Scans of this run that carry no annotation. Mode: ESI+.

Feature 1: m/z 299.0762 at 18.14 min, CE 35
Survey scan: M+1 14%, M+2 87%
data <- data.frame(Mz = c(163.0471, 281.0434),
  rel = c(100, 5))

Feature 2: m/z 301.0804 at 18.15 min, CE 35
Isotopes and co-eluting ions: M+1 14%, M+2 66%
data <- data.frame(Mz = c(163.0855, 165.0236, 193.2234, 250.3007, 283.2715),
  rel = c(54, 100, 29, 12, 6))

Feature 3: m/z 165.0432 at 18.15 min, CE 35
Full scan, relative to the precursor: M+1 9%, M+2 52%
data <- data.frame(Mz = c(117.1407, 137.1254, 145.0709, 146.9892),
  rel = c(5, 18, 88, 100))

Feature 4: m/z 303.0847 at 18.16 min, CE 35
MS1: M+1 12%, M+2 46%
data <- data.frame(Mz = c(165.0991, 167.0798, 285.1897),
  rel = c(100, 59, 7))

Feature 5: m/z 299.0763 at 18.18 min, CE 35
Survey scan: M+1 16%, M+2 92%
data <- data.frame(Mz = c(163.0817, 281.0993),
  rel = c(100, 5))

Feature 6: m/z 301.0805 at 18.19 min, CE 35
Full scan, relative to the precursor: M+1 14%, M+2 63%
data <- data.frame(Mz = c(163.1458, 165.0201, 283.0827),
  rel = c(62, 100, 9))

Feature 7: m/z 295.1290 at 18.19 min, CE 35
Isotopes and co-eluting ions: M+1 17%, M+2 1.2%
data <- data.frame(Mz = c(120.1138, 166.1113, 278.1839),
  rel = c(22, 100, 7))

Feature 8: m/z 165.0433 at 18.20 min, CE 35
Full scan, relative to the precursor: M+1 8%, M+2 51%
data <- data.frame(Mz = c(137.0653, 145.0300, 147.0139),
  rel = c(22, 95, 100))

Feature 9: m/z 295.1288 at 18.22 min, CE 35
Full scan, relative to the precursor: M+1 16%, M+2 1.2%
data <- data.frame(Mz = c(120.1456, 166.1337, 167.1112, 238.0729, 278.1398),
  rel = c(25, 100, 8, 7, 7))

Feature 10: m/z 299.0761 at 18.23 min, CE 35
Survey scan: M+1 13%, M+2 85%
data <- data.frame(Mz = c(163.0637, 281.0792),
  rel = c(100, 6))

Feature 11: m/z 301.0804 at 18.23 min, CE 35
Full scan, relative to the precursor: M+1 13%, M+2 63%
data <- data.frame(Mz = c(163.0310, 165.1754, 193.1538, 193.8173, 215.0872, 240.9476, 250.1541, 256.2154, 283.1423),
  rel = c(78, 100, 25, 7, 10, 5, 8, 5, 22))

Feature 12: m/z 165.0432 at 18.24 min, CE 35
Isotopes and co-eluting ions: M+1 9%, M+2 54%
data <- data.frame(Mz = c(117.0634, 135.1580, 137.0957, 145.0969, 147.0529),
  rel = c(5, 4, 23, 89, 100))

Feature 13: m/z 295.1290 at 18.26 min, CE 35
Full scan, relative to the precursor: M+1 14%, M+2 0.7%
data <- data.frame(Mz = c(120.1284, 166.1212, 193.2402, 237.9717, 250.2150, 250.9453, 277.2025, 278.1983),
  rel = c(24, 100, 4, 7, 9, 8, 5, 8))

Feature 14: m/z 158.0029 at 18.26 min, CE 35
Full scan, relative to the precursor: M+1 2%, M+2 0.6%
data <- data.frame(Mz = c(107.0633, 117.0028),
  rel = c(29, 100))

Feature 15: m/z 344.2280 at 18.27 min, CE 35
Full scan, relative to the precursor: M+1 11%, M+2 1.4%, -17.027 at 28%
data <- data.frame(Mz = c(327.1352),
  rel = c(100))

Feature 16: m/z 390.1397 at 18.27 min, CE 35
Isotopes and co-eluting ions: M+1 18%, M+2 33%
data <- data.frame(Mz = c(121.0999, 126.9085, 149.0811, 163.1025, 167.0536, 173.1591, 189.0083, 191.1704, 215.0981, 230.9268, 233.0915, 248.1097, 248.9959, 261.1100, 266.0473, 300.9622, 319.0132, 336.9120, 354.3940, 355.0417),
  rel = c(5, 8, 37, 6, 6, 10, 66, 93, 29, 16, 100, 19, 5, 16, 19, 35, 57, 81, 10, 22))

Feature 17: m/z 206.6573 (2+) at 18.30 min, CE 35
data <- data.frame(Mz = c(126.1540, 130.1077, 131.1257, 173.2287, 224.1802, 225.2513, 240.2033, 341.3007),
  rel = c(19, 100, 10, 6, 61, 9, 9, 6))

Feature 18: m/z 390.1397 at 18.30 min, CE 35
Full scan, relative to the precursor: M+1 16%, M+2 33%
data <- data.frame(Mz = c(127.0363, 145.0376, 167.1310, 173.1015, 189.0760, 191.0478, 215.1559, 230.1726, 231.0521, 233.0520, 248.0642, 249.0782, 261.2492, 266.0779, 301.0659, 318.2174, 319.0534, 336.9042, 354.3931, 355.0693),
  rel = c(8, 4, 5, 12, 68, 97, 32, 6, 14, 100, 22, 8, 5, 21, 44, 11, 65, 83, 8, 24))

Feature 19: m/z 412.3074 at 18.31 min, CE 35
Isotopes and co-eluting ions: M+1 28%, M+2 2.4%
data <- data.frame(Mz = c(283.1885, 325.3555, 353.2431),
  rel = c(76, 23, 100))

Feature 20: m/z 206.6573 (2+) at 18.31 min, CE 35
data <- data.frame(Mz = c(126.1664, 130.1194, 131.1145, 173.2761, 224.1913, 225.1638, 240.2193, 341.2922),
  rel = c(16, 100, 8, 7, 65, 8, 8, 6))

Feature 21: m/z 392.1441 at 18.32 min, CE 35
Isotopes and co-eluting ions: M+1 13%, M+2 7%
data <- data.frame(Mz = c(149.0914, 150.1244, 151.1845, 167.0204, 189.0645, 191.0634, 192.0706, 193.1119, 217.1772, 233.0677, 234.2043, 235.1058, 248.1773, 266.0854, 278.8536, 303.0628, 320.0032, 320.9521, 338.1863, 339.0984, 356.1144, 356.9070),
  rel = c(77, 14, 31, 22, 78, 27, 26, 100, 29, 17, 39, 90, 23, 21, 31, 39, 34, 69, 45, 77, 22, 28))

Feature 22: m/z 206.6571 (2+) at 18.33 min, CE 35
data <- data.frame(Mz = c(126.1354, 130.1206, 131.1175, 173.1877, 224.1526, 225.1908, 240.1491, 341.2731),
  rel = c(19, 100, 9, 6, 67, 9, 8, 7))

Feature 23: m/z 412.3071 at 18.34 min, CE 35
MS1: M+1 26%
data <- data.frame(Mz = c(283.2067, 325.2540, 353.2339),
  rel = c(83, 24, 100))

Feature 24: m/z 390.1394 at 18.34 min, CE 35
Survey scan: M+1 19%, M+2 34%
data <- data.frame(Mz = c(121.0910, 127.0145, 145.1227, 149.0968, 167.0100, 173.0811, 189.1415, 191.0335, 215.1249, 230.1440, 231.0485, 233.0525, 248.0772, 249.0529, 266.0332, 301.0427, 318.8965, 336.3569, 337.0192, 354.8044),
  rel = c(4, 8, 5, 32, 4, 11, 64, 86, 29, 4, 13, 100, 21, 9, 20, 39, 70, 8, 70, 30))

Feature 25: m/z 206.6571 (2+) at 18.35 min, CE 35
data <- data.frame(Mz = c(126.1263, 130.1084, 131.1257, 173.1721, 224.2106, 225.2252, 240.1907, 341.3279),
  rel = c(17, 100, 9, 6, 69, 8, 8, 7))

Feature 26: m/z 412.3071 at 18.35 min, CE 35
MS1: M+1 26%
data <- data.frame(Mz = c(283.1944, 284.2162, 325.3043, 326.3015, 353.2366, 354.2420),
  rel = c(87, 29, 22, 11, 100, 47))

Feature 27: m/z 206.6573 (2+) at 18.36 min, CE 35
data <- data.frame(Mz = c(126.1550, 130.1103, 131.1844, 173.2053, 224.1838, 225.1867, 240.1206, 341.2480),
  rel = c(19, 100, 9, 6, 67, 9, 8, 5))

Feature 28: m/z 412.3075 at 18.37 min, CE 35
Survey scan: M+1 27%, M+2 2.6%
data <- data.frame(Mz = c(283.1765, 325.3683, 353.2644),
  rel = c(79, 22, 100))

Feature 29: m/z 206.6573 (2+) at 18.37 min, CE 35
data <- data.frame(Mz = c(126.1666, 130.1295, 131.1509, 173.2003, 224.2320, 225.1876, 240.1619, 341.2681),
  rel = c(20, 100, 10, 6, 67, 8, 9, 6))

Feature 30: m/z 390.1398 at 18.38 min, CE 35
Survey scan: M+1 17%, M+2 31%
data <- data.frame(Mz = c(127.0867, 144.9725, 149.1341, 167.1393, 173.2024, 189.0749, 191.0559, 215.0954, 230.1034, 230.9480, 233.0995, 248.0655, 248.9554, 266.0507, 301.0152, 318.3625, 318.9773, 336.9595, 354.2681, 354.9442),
  rel = c(7, 4, 33, 5, 12, 68, 91, 30, 5, 14, 100, 22, 8, 19, 37, 9, 58, 75, 5, 25))

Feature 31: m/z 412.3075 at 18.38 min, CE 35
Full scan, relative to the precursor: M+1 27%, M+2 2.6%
data <- data.frame(Mz = c(283.2372, 284.2325, 325.3008, 353.2606, 354.2685),
  rel = c(80, 10, 21, 100, 14))

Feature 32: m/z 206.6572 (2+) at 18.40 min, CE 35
data <- data.frame(Mz = c(126.1654, 130.1268, 131.1101, 173.2166, 224.2050, 225.1722, 240.1750, 341.2780),
  rel = c(19, 100, 10, 6, 64, 10, 7, 6))

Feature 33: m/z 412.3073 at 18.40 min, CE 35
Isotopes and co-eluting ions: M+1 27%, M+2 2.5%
data <- data.frame(Mz = c(283.1488, 325.3013, 353.2252),
  rel = c(76, 22, 100))

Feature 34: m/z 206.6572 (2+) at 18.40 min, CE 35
data <- data.frame(Mz = c(126.1804, 130.0960, 131.1379, 173.2955, 224.1694, 225.3312, 240.1711, 341.2812),
  rel = c(18, 100, 9, 6, 71, 8, 8, 7))

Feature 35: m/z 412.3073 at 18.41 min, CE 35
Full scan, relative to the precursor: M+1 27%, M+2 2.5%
data <- data.frame(Mz = c(283.2205, 284.2018, 325.2777, 326.2932, 353.2298, 354.2052),
  rel = c(81, 16, 23, 7, 100, 26))

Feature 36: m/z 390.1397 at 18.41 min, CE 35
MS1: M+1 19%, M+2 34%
data <- data.frame(Mz = c(121.0569, 127.0965, 149.0883, 163.1846, 167.0211, 173.1202, 189.0598, 191.0882, 215.0770, 230.9678, 233.1027, 248.0662, 249.0583, 266.0195, 300.9842, 318.1038, 318.9338, 330.2741, 336.8844, 354.3037, 354.9351),
  rel = c(4, 9, 36, 4, 6, 13, 75, 98, 33, 18, 100, 21, 6, 21, 40, 7, 72, 8, 86, 5, 31))

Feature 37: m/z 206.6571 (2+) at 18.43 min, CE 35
data <- data.frame(Mz = c(126.1314, 130.1395, 131.1682, 173.2005, 224.1718, 225.1732, 240.2325, 341.3041),
  rel = c(17, 100, 10, 7, 67, 9, 8, 6))

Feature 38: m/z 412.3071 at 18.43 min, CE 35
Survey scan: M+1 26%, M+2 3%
data <- data.frame(Mz = c(283.1821, 325.3280, 353.2417),
  rel = c(78, 21, 100))

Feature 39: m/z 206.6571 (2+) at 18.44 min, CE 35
data <- data.frame(Mz = c(126.2126, 130.1145, 131.1587, 173.2305, 224.1839, 225.1951, 240.1892, 341.2598),
  rel = c(17, 100, 10, 7, 66, 9, 10, 7))

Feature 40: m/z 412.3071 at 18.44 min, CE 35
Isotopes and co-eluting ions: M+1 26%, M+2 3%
data <- data.frame(Mz = c(283.1957, 284.2247, 325.2871, 326.2986, 353.2244, 354.2532),
  rel = c(86, 34, 21, 12, 100, 52))

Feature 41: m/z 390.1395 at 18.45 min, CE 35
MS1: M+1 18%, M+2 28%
data <- data.frame(Mz = c(127.0551, 149.1358, 163.0941, 167.1549, 173.1978, 189.0165, 191.1152, 215.0994, 230.2621, 231.0780, 233.1747, 248.0240, 248.9708, 266.1112, 301.0770, 318.1387, 318.9409, 330.1940, 336.9145, 354.4356, 355.0464, 372.1823),
  rel = c(11, 37, 5, 7, 13, 70, 96, 29, 7, 12, 100, 18, 10, 22, 37, 12, 69, 15, 92, 10, 28, 6))

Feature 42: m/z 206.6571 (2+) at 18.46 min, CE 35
data <- data.frame(Mz = c(126.1560, 130.0651, 131.0682, 173.1767, 224.1879, 225.1914, 240.1418, 341.2996),
  rel = c(18, 100, 9, 6, 69, 7, 8, 6))

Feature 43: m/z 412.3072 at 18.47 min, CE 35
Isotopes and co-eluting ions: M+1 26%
data <- data.frame(Mz = c(283.1902, 325.2854, 353.2136),
  rel = c(85, 23, 100))

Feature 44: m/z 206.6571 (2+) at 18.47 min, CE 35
data <- data.frame(Mz = c(126.1431, 130.0932, 131.1286, 173.2844, 224.1897, 225.2176, 240.1452, 341.2412),
  rel = c(17, 100, 9, 5, 68, 8, 7, 7))

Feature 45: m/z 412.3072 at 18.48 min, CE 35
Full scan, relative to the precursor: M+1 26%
data <- data.frame(Mz = c(283.2021, 284.3007, 325.2764, 326.2708, 353.2500, 354.2393),
  rel = c(88, 45, 23, 17, 100, 69))

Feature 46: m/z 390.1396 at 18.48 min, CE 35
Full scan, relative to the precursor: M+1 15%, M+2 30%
data <- data.frame(Mz = c(127.0201, 149.1097, 173.1178, 189.1216, 191.1160, 215.0572, 231.0241, 233.0401, 248.0605, 248.9763, 260.2749, 261.2258, 266.0560, 301.0323, 318.8490, 330.2223, 331.1819, 336.9028, 354.2103, 355.0560, 372.1459, 380.8347),
  rel = c(7, 34, 15, 72, 96, 26, 13, 100, 27, 7, 8, 6, 18, 44, 83, 24, 7, 96, 10, 37, 11, 11))

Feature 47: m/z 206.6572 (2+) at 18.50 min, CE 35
data <- data.frame(Mz = c(126.1207, 130.1216, 131.0973, 173.2205, 224.1590, 225.1771, 240.1625, 341.3141),
  rel = c(19, 100, 10, 6, 67, 10, 9, 6))

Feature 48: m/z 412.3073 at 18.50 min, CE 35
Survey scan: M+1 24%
data <- data.frame(Mz = c(283.1983, 325.2572, 353.2077),
  rel = c(74, 24, 100))

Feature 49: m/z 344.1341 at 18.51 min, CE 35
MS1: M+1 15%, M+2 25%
data <- data.frame(Mz = c(147.0780, 165.0685, 180.0825, 182.0222, 308.9193, 327.0670),
  rel = c(66, 100, 9, 8, 16, 5))

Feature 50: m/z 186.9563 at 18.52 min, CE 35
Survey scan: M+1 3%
data <- data.frame(Mz = c(97.0274, 114.9925, 124.9892, 129.0099, 143.0196, 145.9940, 163.8891),
  rel = c(16, 28, 22, 8, 21, 100, 9))

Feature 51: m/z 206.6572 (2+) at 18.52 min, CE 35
data <- data.frame(Mz = c(126.1475, 130.1342, 131.1111, 173.1851, 224.1640, 225.2202, 240.1655, 341.2758),
  rel = c(17, 100, 8, 7, 68, 9, 9, 7))

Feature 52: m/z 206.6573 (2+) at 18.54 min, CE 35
data <- data.frame(Mz = c(126.1902, 130.1054, 131.1182, 173.2303, 224.1851, 225.3112, 240.1503, 341.2539),
  rel = c(16, 100, 9, 9, 70, 9, 9, 6))

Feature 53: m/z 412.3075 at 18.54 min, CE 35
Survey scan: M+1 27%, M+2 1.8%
data <- data.frame(Mz = c(283.2248, 325.3511, 353.2002),
  rel = c(34, 13, 100))

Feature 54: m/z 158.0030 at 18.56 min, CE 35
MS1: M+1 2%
data <- data.frame(Mz = c(107.0142, 117.0171),
  rel = c(28, 100))

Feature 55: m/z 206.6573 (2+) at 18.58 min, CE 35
data <- data.frame(Mz = c(126.1690, 130.1183, 131.1368, 173.2956, 224.2070, 225.2333, 240.1982, 341.2204),
  rel = c(15, 100, 9, 7, 76, 11, 7, 7))

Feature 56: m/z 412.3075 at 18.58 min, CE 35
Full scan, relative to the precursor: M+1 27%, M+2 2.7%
data <- data.frame(Mz = c(283.2283, 325.3152, 353.2790),
  rel = c(6, 8, 100))

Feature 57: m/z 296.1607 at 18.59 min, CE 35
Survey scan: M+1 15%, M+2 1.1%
data <- data.frame(Mz = c(162.1050, 278.1840),
  rel = c(100, 21))

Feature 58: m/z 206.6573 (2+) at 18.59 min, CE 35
data <- data.frame(Mz = c(126.1696, 130.1250, 131.1111, 173.2256, 224.1835, 225.2916, 240.2101, 341.2388),
  rel = c(16, 100, 10, 9, 76, 11, 10, 6))

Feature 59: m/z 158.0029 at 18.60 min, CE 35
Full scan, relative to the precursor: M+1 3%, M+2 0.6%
data <- data.frame(Mz = c(107.0179, 117.0242),
  rel = c(27, 100))

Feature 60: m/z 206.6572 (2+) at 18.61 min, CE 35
data <- data.frame(Mz = c(126.1571, 130.1402, 131.1243, 173.1288, 224.1614, 225.1781, 240.1838, 341.2639),
  rel = c(16, 100, 11, 8, 76, 11, 9, 7))

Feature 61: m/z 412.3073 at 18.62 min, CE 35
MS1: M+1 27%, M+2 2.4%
data <- data.frame(Mz = c(325.3315, 353.2563),
  rel = c(8, 100))

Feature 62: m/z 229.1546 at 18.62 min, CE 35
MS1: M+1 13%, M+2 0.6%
data <- data.frame(Mz = c(100.1447, 183.2038, 212.0639),
  rel = c(44, 7, 100))

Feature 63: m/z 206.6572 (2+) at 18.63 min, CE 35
data <- data.frame(Mz = c(126.2421, 130.0767, 131.1313, 173.1666, 224.1982, 225.1854, 240.2425, 341.2711),
  rel = c(14, 100, 9, 9, 79, 10, 10, 7))

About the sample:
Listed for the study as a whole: Physcomitrium patens, blank sample
MS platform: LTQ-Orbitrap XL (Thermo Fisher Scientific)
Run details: tissue: gametophore; strain: Gransden; organism: Physcomitrium patens
Dataset: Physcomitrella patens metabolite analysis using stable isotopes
